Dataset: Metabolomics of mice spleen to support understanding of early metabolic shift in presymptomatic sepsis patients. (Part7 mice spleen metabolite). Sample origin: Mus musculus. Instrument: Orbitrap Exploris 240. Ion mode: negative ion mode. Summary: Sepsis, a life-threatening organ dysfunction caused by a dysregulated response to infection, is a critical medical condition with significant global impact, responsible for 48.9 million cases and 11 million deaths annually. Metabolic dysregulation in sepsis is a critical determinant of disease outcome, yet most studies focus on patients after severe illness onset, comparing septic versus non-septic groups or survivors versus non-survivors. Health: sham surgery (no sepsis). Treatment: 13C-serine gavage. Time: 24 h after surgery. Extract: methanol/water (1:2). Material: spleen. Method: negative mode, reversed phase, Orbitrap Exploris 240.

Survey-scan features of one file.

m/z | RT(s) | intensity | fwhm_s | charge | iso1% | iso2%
155.952 | 127 | 7.9e4 | 3 | - | - | -
262.087 | 127 | 2.3e5 | 4 | - | - | -
215.886 | 127 | 1.8e5 | 8 | - | - | -
262.909 | 127 | 1.2e5 | 7 | 1 | 10 | 35
201.957 | 127 | 9.3e4 | 3 | - | - | -
319.987 | 127 | 8.2e4 | 4 | - | - | -
259.910 | 127 | 7.6e4 | 8 | - | - | -
169.899 | 127 | 6.7e4 | 8 | - | - | -
256.911 | 127 | 6.6e4 | 8 | - | - | -
179.928 | 127 | 6.1e4 | 8 | - | - | -
355.963 | 127 | 6.0e4 | 4 | - | - | -
213.889 | 128 | 2.8e5 | 8 | - | - | -
260.909 | 128 | 6.7e4 | 8 | - | - | -
261.073 | 129 | 1.9e5 | 3 | 1 | 10 | -
223.918 | 129 | 1.6e5 | 8 | - | - | -
233.947 | 129 | 9.8e4 | 8 | - | - | -
225.915 | 129 | 5.5e4 | 9 | - | - | -
368.995 | 129 | 1.5e5 | 3 | 1 | 24 | 62
379.024 | 129 | 1.4e5 | 3 | - | - | -
344.055 | 129 | 9.8e4 | 3 | - | - | -
257.819 | 129 | 6.6e4 | 12 | - | - | -
346.055 | 129 | 6.3e4 | 3 | - | - | -
379.877 | 129 | 5.7e4 | 4 | - | - | -
228.099 | 130 | 2.7e5 | 4 | 1 | 7 | -
102.949 | 130 | 2.2e5 | 3 | - | - | -
187.109 | 130 | 1.6e5 | 4 | 1 | 10 | -
389.053 | 130 | 1.6e5 | 3 | 1 | 17 | -
187.861 | 130 | 7.8e4 | 6 | - | - | -
183.848 | 130 | 6.5e4 | 6 | - | - | -
219.845 | 131 | 1.5e5 | 11 | - | - | -
231.871 | 131 | 5.5e4 | 11 | - | - | -
345.978 | 131 | 1.1e5 | 4 | - | - | -
221.842 | 131 | 9.3e4 | 11 | - | - | -
360.062 | 131 | 9.2e4 | 3 | - | - | -
300.042 | 131 | 7.7e4 | 3 | - | - | -
339.989 | 131 | 7.4e4 | 4 | - | - | -
364.990 | 131 | 7.2e4 | 4 | - | - | -
173.093 | 132 | 4.0e5 | 4 | 1 | 7 | -
317.044 | 132 | 1.9e5 | 3 | 1 | 9 | 74
524.134 | 132 | 1.6e5 | 3 | 1 | 21 | 32
488.158 | 132 | 1.6e5 | 3 | 1 | 28 | -
316.036 | 132 | 1.3e5 | 3 | - | - | -
306.008 | 132 | 1.2e5 | 4 | - | - | -
307.016 | 132 | 9.7e4 | 4 | - | - | -
333.089 | 132 | 6.1e4 | 4 | - | - | -
100.934 | 135 | 3.6e5 | 6 | - | - | -
405.975 | 135 | 1.6e5 | 4 | 1 | 16 | 15
404.967 | 135 | 8.8e4 | 4 | - | - | -
613.107 | 135 | 6.0e4 | 3 | - | - | -
348.859 | 136 | 2.5e5 | 25 | - | - | -
304.869 | 136 | 2.2e5 | 25 | - | - | -
274.859 | 136 | 9.5e4 | 25 | - | - | -
511.793 | 136 | 1.3e5 | 9 | - | - | -
465.787 | 136 | 9.7e4 | 9 | - | - | -
197.902 | 137 | 4.1e5 | 9 | - | - | -
205.840 | 137 | 2.8e5 | 4 | - | - | -
199.899 | 137 | 1.5e5 | 6 | - | - | -
123.902 | 137 | 1.3e5 | 6 | - | - | -
187.874 | 137 | 1.2e5 | 5 | - | - | -
153.913 | 137 | 1.1e5 | 7 | - | - | -
219.863 | 137 | 1.1e5 | 5 | - | - | -
161.850 | 137 | 1.1e5 | 4 | - | - | -
223.902 | 137 | 1.0e5 | 6 | - | - | -
236.930 | 137 | 9.3e4 | 10 | - | - | -
238.875 | 137 | 7.5e4 | 6 | - | - | -
303.913 | 137 | 5.8e4 | 8 | - | - | -
143.884 | 137 | 5.7e4 | 7 | - | - | -
213.873 | 137 | 5.7e4 | 4 | - | - | -
252.916 | 137 | 5.6e4 | 6 | - | - | -
207.837 | 138 | 2.8e5 | 6 | - | - | -
163.847 | 138 | 1.1e5 | 6 | - | - | -
209.834 | 138 | 1.0e5 | 4 | - | - | -
173.926 | 138 | 9.8e4 | 6 | - | - | -
189.871 | 138 | 8.6e4 | 6 | - | - | -
248.904 | 138 | 6.8e4 | 10 | - | - | -
148.879 | 138 | 6.1e4 | 6 | - | - | -
123.878 | 138 | 5.9e4 | 4 | - | - | -
274.906 | 139 | 1.7e5 | 5 | - | - | -
338.972 | 139 | 1.3e5 | 4 | - | - | -
188.941 | 139 | 1.2e5 | 6 | - | - | -
284.934 | 139 | 1.1e5 | 5 | - | - | -
237.055 | 139 | 9.6e4 | 3 | - | - | -
290.971 | 139 | 9.0e4 | 4 | - | - | -
185.947 | 139 | 6.7e4 | 6 | - | - | -
294.962 | 139 | 6.0e4 | 5 | - | - | -
157.931 | 139 | 5.7e4 | 6 | - | - | -
283.945 | 140 | 4.9e5 | 3 | - | - | -
233.953 | 140 | 4.8e5 | 3 | - | - | -
273.917 | 140 | 4.7e5 | 3 | - | - | -
301.982 | 140 | 4.0e5 | 4 | 1 | 11 | 10
510.005 | 140 | 3.5e5 | 4 | 1 | 17 | 10
248.976 | 140 | 3.4e5 | 4 | - | - | -
275.913 | 140 | 3.0e5 | 3 | - | - | -
394.016 | 140 | 2.4e5 | 3 | - | - | -
463.999 | 140 | 2.2e5 | 3 | 1 | 36 | -
413.064 | 140 | 2.2e5 | 3 | - | - | -
223.924 | 140 | 2.0e5 | 3 | - | - | -
535.034 | 140 | 1.7e5 | 3 | - | - | -
336.992 | 140 | 1.7e5 | 4 | - | - | -
232.931 | 140 | 1.6e5 | 6 | 1 | 15 | -
